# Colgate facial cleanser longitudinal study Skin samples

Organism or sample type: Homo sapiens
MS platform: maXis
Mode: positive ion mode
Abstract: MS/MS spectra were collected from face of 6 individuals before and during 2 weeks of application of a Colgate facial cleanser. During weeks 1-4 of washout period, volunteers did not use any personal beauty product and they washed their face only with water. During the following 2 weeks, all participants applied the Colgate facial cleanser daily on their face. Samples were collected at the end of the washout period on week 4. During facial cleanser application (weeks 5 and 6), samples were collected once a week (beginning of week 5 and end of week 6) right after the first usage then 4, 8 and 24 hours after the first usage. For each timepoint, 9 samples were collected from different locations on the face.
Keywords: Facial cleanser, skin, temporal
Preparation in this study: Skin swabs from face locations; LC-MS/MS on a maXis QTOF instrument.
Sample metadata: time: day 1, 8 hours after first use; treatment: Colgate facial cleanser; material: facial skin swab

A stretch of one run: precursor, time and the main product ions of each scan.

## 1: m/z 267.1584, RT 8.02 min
x: 85.103, y: 97 / x: 109.097, y: 121 / x: 137.136, y: 93 /
x: 165.164, y: 90 / x: 189.098, y: 85 / x: 208.101, y: 89 /
x: 224.139, y: 73 / x: 249.181, y: 136 / x: 251.166, y: 73 /
x: 267.161, y: 1000

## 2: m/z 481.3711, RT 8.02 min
x: 107.081, y: 94 / x: 124.120, y: 121 / x: 205.089, y: 112 /
x: 223.096, y: 128 / x: 283.260, y: 111 / x: 449.320, y: 183 /
x: 463.404, y: 227 / x: 464.408, y: 125 / x: 479.329, y: 478 /
x: 481.367, y: 1000

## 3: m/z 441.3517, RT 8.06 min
x: 121.105, y: 101 / x: 141.093, y: 111 / x: 191.187, y: 87 /
x: 219.180, y: 87 / x: 249.166, y: 93 / x: 293.149, y: 96 /
x: 321.319, y: 92 / x: 439.229, y: 105 / x: 439.315, y: 142 /
x: 441.350, y: 1000

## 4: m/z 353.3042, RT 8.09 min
x: 99.039, y: 271 / x: 125.130, y: 222 / x: 163.109, y: 231 /
x: 213.107, y: 217 / x: 279.268, y: 249 / x: 307.298, y: 231 /
x: 331.309, y: 1000 / x: 351.186, y: 688 / x: 351.212, y: 842 /
x: 353.300, y: 937

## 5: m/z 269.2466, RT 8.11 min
x: 97.062, y: 507 / x: 107.086, y: 1000 / x: 111.112, y: 493 /
x: 129.090, y: 549 / x: 195.208, y: 472 / x: 205.177, y: 437 /
x: 211.092, y: 583 / x: 223.207, y: 465 / x: 227.150, y: 458 /
x: 237.229, y: 556

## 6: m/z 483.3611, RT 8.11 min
x: 115.106, y: 448 / x: 117.090, y: 638 / x: 155.069, y: 333 /
x: 173.152, y: 1000 / x: 174.159, y: 559 / x: 175.135, y: 362 /
x: 209.111, y: 670 / x: 465.380, y: 324 / x: 481.377, y: 781 /
x: 483.368, y: 546

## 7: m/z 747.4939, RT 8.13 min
x: 263.137, y: 14 / x: 276.110, y: 15 / x: 455.323, y: 14 /
x: 464.234, y: 17 / x: 505.320, y: 16 / x: 729.428, y: 20 /
x: 744.472, y: 15 / x: 744.535, y: 17 / x: 745.436, y: 19 /
x: 747.492, y: 1000

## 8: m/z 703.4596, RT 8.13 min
x: 175.088, y: 10 / x: 237.125, y: 14 / x: 419.214, y: 18 /
x: 504.309, y: 11 / x: 548.382, y: 11 / x: 699.558, y: 14 /
x: 700.528, y: 10 / x: 701.400, y: 11 / x: 701.439, y: 22 /
x: 703.469, y: 1000

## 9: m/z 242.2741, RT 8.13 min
x: 111.107, y: 899 / x: 117.951, y: 188 / x: 121.083, y: 522 /
x: 123.079, y: 1000 / x: 183.151, y: 710

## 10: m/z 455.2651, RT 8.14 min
x: 95.080, y: 132 / x: 166.124, y: 102 / x: 211.213, y: 112 /
x: 221.195, y: 110 / x: 235.156, y: 100 / x: 393.315, y: 110 /
x: 452.307, y: 115 / x: 453.215, y: 102 / x: 453.340, y: 207 /
x: 455.264, y: 1000

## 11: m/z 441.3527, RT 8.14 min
x: 107.082, y: 775 / x: 137.141, y: 1000 / x: 155.111, y: 887 /
x: 177.124, y: 854 / x: 189.168, y: 877 / x: 203.194, y: 887 /
x: 221.165, y: 854 / x: 257.139, y: 910 / x: 397.345, y: 820 /
x: 439.474, y: 775

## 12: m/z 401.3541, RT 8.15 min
x: 95.084, y: 409 / x: 123.097, y: 433 / x: 215.168, y: 415 /
x: 228.192, y: 415 / x: 253.198, y: 579 / x: 291.217, y: 473 /
x: 291.268, y: 427 / x: 383.302, y: 825 / x: 383.325, y: 1000 /
x: 399.356, y: 561

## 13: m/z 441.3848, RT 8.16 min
x: 111.109, y: 677 / x: 143.116, y: 907 / x: 173.137, y: 792 /
x: 187.143, y: 677 / x: 203.136, y: 938 / x: 215.178, y: 656 /
x: 405.380, y: 834 / x: 423.375, y: 1000 / x: 439.226, y: 823 /
x: 439.341, y: 698

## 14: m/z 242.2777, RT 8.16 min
x: 95.038, y: 974 / x: 163.102, y: 320 / x: 184.108, y: 1000 /
x: 187.147, y: 427 / x: 219.215, y: 574

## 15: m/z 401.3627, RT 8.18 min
x: 159.133, y: 369 / x: 173.143, y: 255 / x: 203.156, y: 239 /
x: 213.166, y: 320 / x: 253.206, y: 343 / x: 273.101, y: 239 /
x: 285.223, y: 340 / x: 291.270, y: 307 / x: 383.330, y: 271 /
x: 401.360, y: 1000

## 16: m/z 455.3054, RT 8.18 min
x: 81.076, y: 757 / x: 98.100, y: 815 / x: 141.083, y: 553 /
x: 183.127, y: 670 / x: 229.210, y: 1000 / x: 237.131, y: 582 /
x: 297.148, y: 689 / x: 299.195, y: 553 / x: 356.233, y: 640 /
x: 389.330, y: 679

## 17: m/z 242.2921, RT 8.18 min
x: 123.121, y: 1000 / x: 184.116, y: 625 / x: 227.093, y: 609

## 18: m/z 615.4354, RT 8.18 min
x: 117.087, y: 28 / x: 158.100, y: 28 / x: 271.189, y: 28 /
x: 285.269, y: 31 / x: 291.173, y: 33 / x: 293.180, y: 33 /
x: 300.319, y: 44 / x: 613.319, y: 29 / x: 613.407, y: 38 /
x: 615.442, y: 1000

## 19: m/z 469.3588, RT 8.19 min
x: 161.118, y: 481 / x: 179.184, y: 659 / x: 193.138, y: 481 /
x: 215.097, y: 540 / x: 289.209, y: 503 / x: 305.260, y: 519 /
x: 323.142, y: 533 / x: 409.379, y: 1000 / x: 411.335, y: 540 /
x: 453.336, y: 637

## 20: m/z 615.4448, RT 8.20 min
x: 235.147, y: 71 / x: 291.181, y: 55 / x: 298.278, y: 55 /
x: 319.154, y: 59 / x: 319.237, y: 75 / x: 331.166, y: 163 /
x: 331.203, y: 59 / x: 357.100, y: 59 / x: 502.391, y: 59 /
x: 615.439, y: 1000

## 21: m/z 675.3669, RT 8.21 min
x: 107.092, y: 477 / x: 117.096, y: 1000 / x: 175.138, y: 449 /
x: 233.190, y: 608 / x: 377.222, y: 710 / x: 422.321, y: 449 /
x: 555.459, y: 477 / x: 657.503, y: 500 / x: 673.479, y: 796 /
x: 673.539, y: 568

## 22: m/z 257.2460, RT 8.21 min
x: 97.099, y: 835 / x: 121.102, y: 670 / x: 123.111, y: 638 /
x: 173.163, y: 473 / x: 199.120, y: 352 / x: 228.132, y: 857 /
x: 229.200, y: 549 / x: 230.240, y: 582 / x: 239.114, y: 1000 /
x: 241.225, y: 495

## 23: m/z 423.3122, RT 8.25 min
x: 122.031, y: 796 / x: 162.985, y: 806 / x: 163.106, y: 742 /
x: 185.119, y: 688 / x: 189.160, y: 1000 / x: 191.182, y: 882 /
x: 199.022, y: 709 / x: 205.090, y: 699 / x: 255.209, y: 796 /
x: 295.232, y: 709

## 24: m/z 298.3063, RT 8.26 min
x: 85.103, y: 93 / x: 127.146, y: 90 / x: 165.083, y: 44 /
x: 229.217, y: 46 / x: 256.263, y: 72 / x: 257.251, y: 88 /
x: 261.257, y: 102 / x: 282.280, y: 55 / x: 296.314, y: 50 /
x: 298.310, y: 1000

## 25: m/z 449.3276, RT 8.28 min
x: 155.103, y: 168 / x: 157.084, y: 156 / x: 219.018, y: 213 /
x: 236.141, y: 159 / x: 289.185, y: 165 / x: 392.314, y: 111 /
x: 431.082, y: 141 / x: 447.297, y: 132 / x: 447.337, y: 117 /
x: 449.330, y: 1000

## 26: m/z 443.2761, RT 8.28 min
x: 117.092, y: 62 / x: 123.040, y: 69 / x: 151.143, y: 73 /
x: 174.097, y: 54 / x: 177.164, y: 68 / x: 256.256, y: 59 /
x: 269.193, y: 69 / x: 349.184, y: 62 / x: 441.361, y: 169 /
x: 443.282, y: 1000

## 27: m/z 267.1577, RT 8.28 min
x: 85.100, y: 1000 / x: 208.149, y: 571 / x: 211.135, y: 571 /
x: 231.137, y: 678 / x: 264.981, y: 298

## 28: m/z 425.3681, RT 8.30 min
x: 93.069, y: 873 / x: 139.090, y: 843 / x: 161.129, y: 804 /
x: 191.179, y: 1000 / x: 192.211, y: 843 / x: 205.187, y: 843 /
x: 205.204, y: 961 / x: 219.243, y: 794 / x: 329.268, y: 980 /
x: 423.209, y: 834

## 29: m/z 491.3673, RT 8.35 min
x: 203.109, y: 98 / x: 208.107, y: 118 / x: 235.132, y: 177 /
x: 239.149, y: 99 / x: 448.116, y: 98 / x: 452.410, y: 92 /
x: 476.341, y: 90 / x: 489.334, y: 250 / x: 489.402, y: 133 /
x: 491.362, y: 1000

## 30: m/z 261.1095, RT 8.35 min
x: 133.095, y: 184 / x: 203.107, y: 110 / x: 261.112, y: 1000

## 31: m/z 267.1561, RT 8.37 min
x: 137.134, y: 88 / x: 169.087, y: 79 / x: 175.117, y: 96 /
x: 189.136, y: 125 / x: 207.127, y: 142 / x: 249.151, y: 97 /
x: 265.098, y: 67 / x: 267.156, y: 1000

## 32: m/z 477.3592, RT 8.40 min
x: 173.143, y: 1000 / x: 225.183, y: 839 / x: 237.158, y: 690 /
x: 237.245, y: 793 / x: 244.140, y: 747 / x: 269.266, y: 793 /
x: 357.217, y: 678 / x: 364.159, y: 816 / x: 475.348, y: 804 /
x: 475.408, y: 609

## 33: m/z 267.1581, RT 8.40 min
x: 165.087, y: 1000 / x: 209.116, y: 550 / x: 265.156, y: 612

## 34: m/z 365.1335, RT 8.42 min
x: 97.095, y: 731 / x: 106.071, y: 1000 / x: 179.067, y: 687 /
x: 200.072, y: 701 / x: 284.295, y: 537 / x: 319.201, y: 746 /
x: 325.343, y: 567 / x: 347.221, y: 791 / x: 363.253, y: 537 /
x: 363.284, y: 552

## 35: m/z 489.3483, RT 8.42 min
x: 93.067, y: 163 / x: 143.101, y: 167 / x: 215.191, y: 137 /
x: 233.114, y: 611 / x: 234.115, y: 149 / x: 235.124, y: 269 /
x: 469.321, y: 139 / x: 487.330, y: 183 / x: 487.360, y: 291 /
x: 489.355, y: 1000

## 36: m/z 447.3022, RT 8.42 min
x: 132.112, y: 253 / x: 149.060, y: 835 / x: 150.068, y: 219 /
x: 211.096, y: 266 / x: 281.254, y: 1000 / x: 285.241, y: 245 /
x: 365.340, y: 215 / x: 399.252, y: 224 / x: 445.214, y: 283 /
x: 445.248, y: 342

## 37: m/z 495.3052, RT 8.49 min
x: 137.097, y: 96 / x: 161.025, y: 99 / x: 195.097, y: 72 /
x: 201.183, y: 66 / x: 217.107, y: 77 / x: 255.156, y: 60 /
x: 458.295, y: 59 / x: 492.364, y: 70 / x: 493.538, y: 79 /
x: 495.302, y: 1000

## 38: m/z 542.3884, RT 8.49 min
x: 115.112, y: 756 / x: 117.091, y: 681 / x: 173.154, y: 1000 /
x: 175.133, y: 344 / x: 231.196, y: 140 / x: 233.177, y: 149 /
x: 243.180, y: 187 / x: 291.217, y: 153 / x: 311.220, y: 128 /
x: 427.303, y: 134

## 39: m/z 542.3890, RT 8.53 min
x: 111.083, y: 338 / x: 115.111, y: 993 / x: 117.096, y: 317 /
x: 173.154, y: 1000 / x: 214.148, y: 314 / x: 231.198, y: 634 /
x: 289.236, y: 348 / x: 307.252, y: 338 / x: 387.282, y: 372 /
x: 429.291, y: 390

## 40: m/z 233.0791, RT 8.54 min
x: 114.067, y: 1000 / x: 117.089, y: 710

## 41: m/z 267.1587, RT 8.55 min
x: 129.051, y: 99 / x: 149.094, y: 114 / x: 167.106, y: 152 /
x: 167.149, y: 159 / x: 186.136, y: 133 / x: 213.197, y: 87 /
x: 249.160, y: 126 / x: 267.156, y: 1000

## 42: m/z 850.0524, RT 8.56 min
x: 130.090, y: 105 / x: 534.371, y: 101 / x: 563.975, y: 162 /
x: 635.968, y: 168 / x: 675.978, y: 258 / x: 808.003, y: 1000 /
x: 808.990, y: 281 / x: 847.503, y: 102 / x: 847.601, y: 107 /
x: 850.041, y: 597

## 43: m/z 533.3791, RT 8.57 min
x: 115.110, y: 120 / x: 117.090, y: 214 / x: 187.096, y: 87 /
x: 233.183, y: 89 / x: 252.232, y: 87 / x: 255.232, y: 132 /
x: 279.157, y: 175 / x: 298.274, y: 109 / x: 531.376, y: 96 /
x: 533.379, y: 1000

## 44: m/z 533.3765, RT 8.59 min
x: 118.094, y: 264 / x: 123.012, y: 149 / x: 255.236, y: 230 /
x: 267.155, y: 123 / x: 275.126, y: 123 / x: 280.252, y: 135 /
x: 347.212, y: 121 / x: 531.359, y: 163 / x: 531.412, y: 192 /
x: 533.374, y: 1000

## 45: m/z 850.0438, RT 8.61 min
x: 176.158, y: 93 / x: 213.172, y: 103 / x: 227.927, y: 102 /
x: 237.931, y: 91 / x: 320.929, y: 105 / x: 359.936, y: 87 /
x: 543.972, y: 101 / x: 808.008, y: 1000 / x: 809.007, y: 133 /
x: 847.596, y: 103

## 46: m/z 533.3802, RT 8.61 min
x: 177.103, y: 65 / x: 200.139, y: 55 / x: 213.183, y: 64 /
x: 255.228, y: 71 / x: 274.184, y: 65 / x: 275.123, y: 51 /
x: 296.253, y: 66 / x: 363.178, y: 66 / x: 531.369, y: 57 /
x: 533.379, y: 1000

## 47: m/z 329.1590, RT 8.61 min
x: 99.046, y: 201 / x: 123.037, y: 223 / x: 187.081, y: 212 /
x: 211.139, y: 219 / x: 264.896, y: 241 / x: 271.164, y: 201 /
x: 288.193, y: 216 / x: 309.209, y: 216 / x: 327.147, y: 194 /
x: 329.155, y: 1000

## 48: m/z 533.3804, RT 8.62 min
x: 85.101, y: 83 / x: 95.088, y: 115 / x: 280.266, y: 126 /
x: 282.273, y: 146 / x: 513.415, y: 84 / x: 516.484, y: 80 /
x: 517.453, y: 108 / x: 531.350, y: 123 / x: 531.377, y: 107 /
x: 533.385, y: 1000

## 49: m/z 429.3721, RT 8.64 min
x: 125.098, y: 435 / x: 191.195, y: 428 / x: 229.217, y: 484 /
x: 295.162, y: 472 / x: 313.295, y: 516 / x: 396.337, y: 484 /
x: 411.381, y: 491 / x: 413.400, y: 522 / x: 427.279, y: 602 /
x: 427.327, y: 1000

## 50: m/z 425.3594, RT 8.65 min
x: 105.064, y: 84 / x: 157.093, y: 147 / x: 179.062, y: 103 /
x: 198.181, y: 89 / x: 206.212, y: 99 / x: 226.205, y: 126 /
x: 301.216, y: 101 / x: 369.213, y: 106 / x: 423.277, y: 99 /
x: 425.354, y: 1000

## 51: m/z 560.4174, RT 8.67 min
x: 115.079, y: 54 / x: 115.112, y: 461 / x: 117.091, y: 1000 /
x: 159.140, y: 60 / x: 173.152, y: 495 / x: 175.132, y: 677 /
x: 231.194, y: 93 / x: 233.175, y: 358 / x: 234.174, y: 76 /
x: 291.217, y: 160

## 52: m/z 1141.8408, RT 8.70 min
x: 174.162, y: 859 / x: 240.068, y: 782 / x: 242.096, y: 705 /
x: 291.113, y: 910 / x: 395.251, y: 846 / x: 495.046, y: 692 /
x: 563.377, y: 1000 / x: 588.368, y: 885 / x: 791.562, y: 757 /
x: 1097.589, y: 731

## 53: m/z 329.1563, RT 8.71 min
x: 97.062, y: 156 / x: 104.993, y: 95 / x: 166.091, y: 220 /
x: 215.178, y: 220 / x: 255.181, y: 188 / x: 265.241, y: 176 /
x: 294.211, y: 159 / x: 327.213, y: 153 / x: 327.248, y: 101 /
x: 329.154, y: 1000

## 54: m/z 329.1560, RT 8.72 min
x: 97.066, y: 217 / x: 139.040, y: 188 / x: 252.214, y: 163 /
x: 269.218, y: 246 / x: 270.278, y: 188 / x: 272.163, y: 210 /
x: 291.282, y: 156 / x: 311.249, y: 167 / x: 327.175, y: 181 /
x: 329.157, y: 1000

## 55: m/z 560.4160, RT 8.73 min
x: 115.075, y: 490 / x: 115.112, y: 697 / x: 117.091, y: 1000 /
x: 173.153, y: 479 / x: 175.132, y: 748 / x: 231.193, y: 301 /
x: 233.173, y: 199 / x: 290.214, y: 216 / x: 291.218, y: 333 /
x: 557.422, y: 239

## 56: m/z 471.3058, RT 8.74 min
x: 153.130, y: 614 / x: 163.079, y: 667 / x: 172.133, y: 604 /
x: 181.088, y: 833 / x: 243.106, y: 708 / x: 339.164, y: 729 /
x: 345.340, y: 625 / x: 351.258, y: 677 / x: 469.255, y: 833 /
x: 469.340, y: 1000

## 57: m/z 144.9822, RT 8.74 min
x: 121.969, y: 868 / x: 122.981, y: 46 / x: 131.961, y: 70 /
x: 144.985, y: 1000

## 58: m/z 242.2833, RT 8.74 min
x: 113.128, y: 571 / x: 153.092, y: 1000 / x: 161.071, y: 550 /
x: 183.087, y: 495 / x: 224.145, y: 736 / x: 225.116, y: 593

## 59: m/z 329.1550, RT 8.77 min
x: 97.062, y: 260 / x: 137.065, y: 338 / x: 231.212, y: 234 /
x: 251.130, y: 212 / x: 255.124, y: 541 / x: 255.230, y: 229 /
x: 269.130, y: 199 / x: 271.152, y: 359 / x: 327.204, y: 398 /
x: 329.153, y: 1000

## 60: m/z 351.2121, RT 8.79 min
x: 121.093, y: 358 / x: 125.055, y: 297 / x: 155.105, y: 303 /
x: 193.086, y: 454 / x: 217.039, y: 291 / x: 237.108, y: 224 /
x: 291.154, y: 321 / x: 336.191, y: 242 / x: 349.191, y: 1000 /
x: 349.271, y: 321

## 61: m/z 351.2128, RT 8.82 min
x: 217.149, y: 163 / x: 264.203, y: 106 / x: 306.192, y: 202 /
x: 349.151, y: 101 / x: 349.168, y: 160 / x: 349.199, y: 234 /
x: 351.208, y: 1000

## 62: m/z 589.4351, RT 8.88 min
x: 115.074, y: 135 / x: 115.111, y: 698 / x: 117.090, y: 1000 /
x: 118.092, y: 86 / x: 173.152, y: 679 / x: 175.133, y: 720 /
x: 176.137, y: 105 / x: 231.194, y: 196 / x: 233.174, y: 348 /
x: 291.213, y: 189

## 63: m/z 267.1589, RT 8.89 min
x: 123.080, y: 306 / x: 151.150, y: 267 / x: 167.106, y: 163 /
x: 173.095, y: 116 / x: 208.105, y: 132 / x: 209.115, y: 47 /
x: 252.126, y: 147 / x: 267.156, y: 1000

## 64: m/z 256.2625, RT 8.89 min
x: 81.913, y: 49 / x: 112.083, y: 53 / x: 181.076, y: 105 /
x: 183.175, y: 111 / x: 197.114, y: 94 / x: 209.155, y: 122 /
x: 237.146, y: 120 / x: 237.222, y: 94 / x: 239.170, y: 154 /
x: 256.260, y: 1000

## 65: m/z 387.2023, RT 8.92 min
x: 113.063, y: 453 / x: 150.097, y: 234 / x: 223.066, y: 184 /
x: 283.162, y: 383 / x: 308.266, y: 207 / x: 311.155, y: 223 /
x: 327.221, y: 180 / x: 335.231, y: 328 / x: 349.195, y: 176 /
x: 387.203, y: 1000

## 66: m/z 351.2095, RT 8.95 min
x: 109.094, y: 123 / x: 155.098, y: 184 / x: 181.084, y: 128 /
x: 235.125, y: 140 / x: 273.057, y: 142 / x: 299.206, y: 188 /
x: 309.205, y: 133 / x: 335.151, y: 119 / x: 349.201, y: 451 /
x: 351.210, y: 1000

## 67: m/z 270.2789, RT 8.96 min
x: 107.084, y: 606 / x: 114.052, y: 1000 / x: 135.114, y: 681 /
x: 149.126, y: 840 / x: 181.085, y: 351 / x: 209.150, y: 415 /
x: 237.215, y: 543 / x: 240.226, y: 458 / x: 251.175, y: 319 /
x: 253.142, y: 585

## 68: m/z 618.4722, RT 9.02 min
x: 101.093, y: 199 / x: 115.074, y: 118 / x: 115.109, y: 917 /
x: 117.089, y: 937 / x: 173.152, y: 1000 / x: 174.157, y: 140 /
x: 175.129, y: 794 / x: 231.193, y: 121 / x: 233.168, y: 594 /
x: 291.217, y: 237

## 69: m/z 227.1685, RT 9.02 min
x: 109.100, y: 109 / x: 119.084, y: 138 / x: 123.076, y: 165 /
x: 127.108, y: 231 / x: 140.106, y: 84 / x: 151.075, y: 156 /
x: 189.105, y: 154 / x: 208.128, y: 91 / x: 209.150, y: 1000 /
x: 211.132, y: 104

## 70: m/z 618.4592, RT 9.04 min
x: 101.099, y: 103 / x: 115.075, y: 133 / x: 115.114, y: 626 /
x: 117.093, y: 1000 / x: 173.153, y: 815 / x: 175.130, y: 698 /
x: 231.202, y: 118 / x: 233.179, y: 402 / x: 291.208, y: 144 /
x: 291.236, y: 128

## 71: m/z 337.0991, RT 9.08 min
x: 96.999, y: 280 / x: 115.093, y: 316 / x: 117.089, y: 271 /
x: 139.112, y: 271 / x: 161.142, y: 312 / x: 167.102, y: 275 /
x: 183.104, y: 261 / x: 320.206, y: 275 / x: 335.182, y: 413 /
x: 337.100, y: 1000

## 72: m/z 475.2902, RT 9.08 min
x: 123.117, y: 230 / x: 251.047, y: 855 / x: 252.051, y: 396 /
x: 308.119, y: 355 / x: 363.174, y: 918 / x: 364.174, y: 283 /
x: 365.178, y: 277 / x: 419.235, y: 1000 / x: 473.317, y: 318 /
x: 475.296, y: 950

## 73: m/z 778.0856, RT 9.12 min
x: 88.053, y: 161 / x: 115.082, y: 161 / x: 132.101, y: 277 /
x: 231.160, y: 199 / x: 409.933, y: 187 / x: 483.358, y: 265 /
x: 562.000, y: 167 / x: 693.991, y: 1000 / x: 736.046, y: 373 /
x: 778.085, y: 406

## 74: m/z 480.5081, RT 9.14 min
x: 97.103, y: 576 / x: 152.116, y: 530 / x: 163.084, y: 417 /
x: 217.186, y: 500 / x: 256.265, y: 1000 / x: 257.262, y: 470 /
x: 270.310, y: 500 / x: 282.275, y: 561 / x: 309.336, y: 439 /
x: 462.332, y: 492

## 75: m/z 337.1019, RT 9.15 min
x: 109.108, y: 131 / x: 109.139, y: 68 / x: 147.087, y: 128 /
x: 157.100, y: 173 / x: 205.195, y: 178 / x: 223.136, y: 163 /
x: 247.162, y: 128 / x: 319.302, y: 168 / x: 335.280, y: 116 /
x: 337.103, y: 1000

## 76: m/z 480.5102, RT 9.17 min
x: 93.074, y: 754 / x: 123.081, y: 717 / x: 123.113, y: 399 /
x: 153.165, y: 420 / x: 173.015, y: 580 / x: 203.128, y: 478 /
x: 226.226, y: 486 / x: 240.259, y: 529 / x: 256.258, y: 1000 /
x: 281.221, y: 493

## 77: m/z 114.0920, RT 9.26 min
x: 113.067, y: 109 / x: 114.055, y: 40 / x: 114.091, y: 1000

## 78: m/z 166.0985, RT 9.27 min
x: 125.074, y: 180 / x: 149.028, y: 149 / x: 166.102, y: 1000

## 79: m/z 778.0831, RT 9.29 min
x: 131.106, y: 216 / x: 176.134, y: 262 / x: 219.162, y: 247 /
x: 233.180, y: 211 / x: 277.198, y: 252 / x: 409.952, y: 293 /
x: 449.958, y: 278 / x: 694.000, y: 1000 / x: 736.040, y: 583 /
x: 778.078, y: 316

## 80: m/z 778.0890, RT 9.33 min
x: 169.090, y: 361 / x: 225.937, y: 295 / x: 234.963, y: 224 /
x: 377.253, y: 305 / x: 693.986, y: 1000 / x: 694.026, y: 681 /
x: 694.995, y: 344 / x: 695.965, y: 324 / x: 736.053, y: 610 /
x: 778.100, y: 332

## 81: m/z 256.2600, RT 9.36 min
x: 116.072, y: 95 / x: 137.089, y: 181 / x: 150.137, y: 140 /
x: 155.105, y: 133 / x: 167.051, y: 138 / x: 177.164, y: 145 /
x: 211.136, y: 102 / x: 220.170, y: 185 / x: 237.150, y: 135 /
x: 256.260, y: 1000

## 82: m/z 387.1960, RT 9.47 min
x: 109.065, y: 200 / x: 169.102, y: 146 / x: 185.117, y: 219 /
x: 203.097, y: 206 / x: 225.047, y: 378 / x: 297.087, y: 162 /
x: 373.903, y: 152 / x: 385.230, y: 152 / x: 385.282, y: 248 /
x: 387.200, y: 1000

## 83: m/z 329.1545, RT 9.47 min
x: 137.004, y: 127 / x: 149.133, y: 137 / x: 169.104, y: 274 /
x: 311.307, y: 302 / x: 327.178, y: 519 / x: 327.208, y: 236 /
x: 329.156, y: 1000

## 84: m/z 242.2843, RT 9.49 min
x: 139.117, y: 134 / x: 149.137, y: 129 / x: 195.138, y: 105 /
x: 225.104, y: 92 / x: 227.130, y: 54 / x: 242.282, y: 1000

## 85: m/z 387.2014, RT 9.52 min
x: 125.095, y: 178 / x: 195.096, y: 188 / x: 197.115, y: 386 /
x: 215.147, y: 158 / x: 325.207, y: 244 / x: 339.354, y: 168 /
x: 385.143, y: 112 / x: 385.230, y: 135 / x: 385.315, y: 284 /
x: 387.197, y: 1000

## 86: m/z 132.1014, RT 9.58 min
x: 121.966, y: 96 / x: 132.103, y: 1000

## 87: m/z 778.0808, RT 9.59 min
x: 101.093, y: 372 / x: 115.113, y: 223 / x: 117.089, y: 600 /
x: 233.174, y: 487 / x: 264.283, y: 233 / x: 561.972, y: 302 /
x: 579.974, y: 216 / x: 693.980, y: 1000 / x: 736.041, y: 374 /
x: 778.076, y: 372

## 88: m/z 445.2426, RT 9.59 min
x: 126.068, y: 159 / x: 139.079, y: 269 / x: 206.079, y: 196 /
x: 226.042, y: 153 / x: 237.138, y: 133 / x: 311.181, y: 159 /
x: 429.085, y: 153 / x: 430.088, y: 262 / x: 443.332, y: 498 /
x: 445.243, y: 1000

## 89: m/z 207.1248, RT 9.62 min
x: 149.094, y: 58 / x: 165.118, y: 149 / x: 166.100, y: 61 /
x: 207.122, y: 1000

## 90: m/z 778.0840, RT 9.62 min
x: 169.089, y: 175 / x: 206.169, y: 169 / x: 215.165, y: 206 /
x: 233.178, y: 167 / x: 264.270, y: 248 / x: 561.970, y: 319 /
x: 693.991, y: 1000 / x: 695.002, y: 198 / x: 736.040, y: 484 /
x: 778.092, y: 625

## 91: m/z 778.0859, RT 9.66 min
x: 117.088, y: 199 / x: 393.285, y: 216 / x: 409.954, y: 122 /
x: 592.394, y: 125 / x: 693.990, y: 1000 / x: 694.996, y: 219 /
x: 719.633, y: 131 / x: 736.044, y: 304 / x: 776.569, y: 112 /
x: 778.082, y: 250

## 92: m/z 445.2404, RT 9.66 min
x: 82.989, y: 442 / x: 85.096, y: 245 / x: 113.134, y: 252 /
x: 141.098, y: 216 / x: 141.159, y: 187 / x: 219.180, y: 329 /
x: 251.130, y: 194 / x: 443.333, y: 381 / x: 443.387, y: 293 /
x: 445.243, y: 1000

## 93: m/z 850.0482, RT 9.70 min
x: 173.151, y: 84 / x: 246.918, y: 57 / x: 328.959, y: 52 /
x: 543.960, y: 65 / x: 635.976, y: 53 / x: 675.978, y: 86 /
x: 808.001, y: 1000 / x: 809.006, y: 154 / x: 809.998, y: 64 /
x: 850.047, y: 307

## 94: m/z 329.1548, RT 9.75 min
x: 183.058, y: 137 / x: 187.111, y: 193 / x: 247.132, y: 127 /
x: 251.123, y: 91 / x: 269.199, y: 135 / x: 271.152, y: 142 /
x: 291.202, y: 162 / x: 327.208, y: 109 / x: 327.277, y: 122 /
x: 329.151, y: 1000

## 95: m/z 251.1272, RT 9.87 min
x: 250.150, y: 279 / x: 251.087, y: 286 / x: 251.124, y: 1000 /
x: 251.477, y: 94

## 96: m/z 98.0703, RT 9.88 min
x: 97.076, y: 171 / x: 98.071, y: 1000 / x: 98.124, y: 45

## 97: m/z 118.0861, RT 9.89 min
x: 100.076, y: 134 / x: 118.084, y: 1000

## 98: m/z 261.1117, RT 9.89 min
x: 123.075, y: 98 / x: 200.082, y: 125 / x: 261.111, y: 1000

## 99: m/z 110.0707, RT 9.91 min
x: 82.929, y: 59 / x: 93.046, y: 127 / x: 100.944, y: 56 /
x: 110.068, y: 1000

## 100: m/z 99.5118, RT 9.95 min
x: 76.932, y: 552 / x: 79.997, y: 1000 / x: 85.943, y: 510 /
x: 92.947, y: 688 / x: 98.005, y: 781

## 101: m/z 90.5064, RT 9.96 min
x: 79.000, y: 349 / x: 87.005, y: 726 / x: 88.004, y: 1000

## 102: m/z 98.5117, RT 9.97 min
x: 77.996, y: 640 / x: 78.997, y: 460 / x: 84.945, y: 180 /
x: 88.002, y: 1000 / x: 89.861, y: 288 / x: 97.008, y: 906

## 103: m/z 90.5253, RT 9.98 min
x: 77.996, y: 417 / x: 79.001, y: 217 / x: 87.004, y: 560 /
x: 88.006, y: 1000

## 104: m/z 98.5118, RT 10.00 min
x: 77.999, y: 230 / x: 78.997, y: 175 / x: 87.005, y: 1000 /
x: 90.947, y: 236 / x: 92.951, y: 230 / x: 96.011, y: 310 /
x: 96.099, y: 137

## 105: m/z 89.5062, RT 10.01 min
x: 77.996, y: 60 / x: 81.937, y: 31 / x: 87.004, y: 1000 /
x: 88.001, y: 31

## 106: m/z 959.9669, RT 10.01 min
x: 218.864, y: 23 / x: 221.129, y: 24 / x: 282.849, y: 27 /
x: 396.156, y: 37 / x: 408.067, y: 29 / x: 408.803, y: 28 /
x: 472.977, y: 26 / x: 689.562, y: 24 / x: 922.001, y: 24 /
x: 959.968, y: 1000
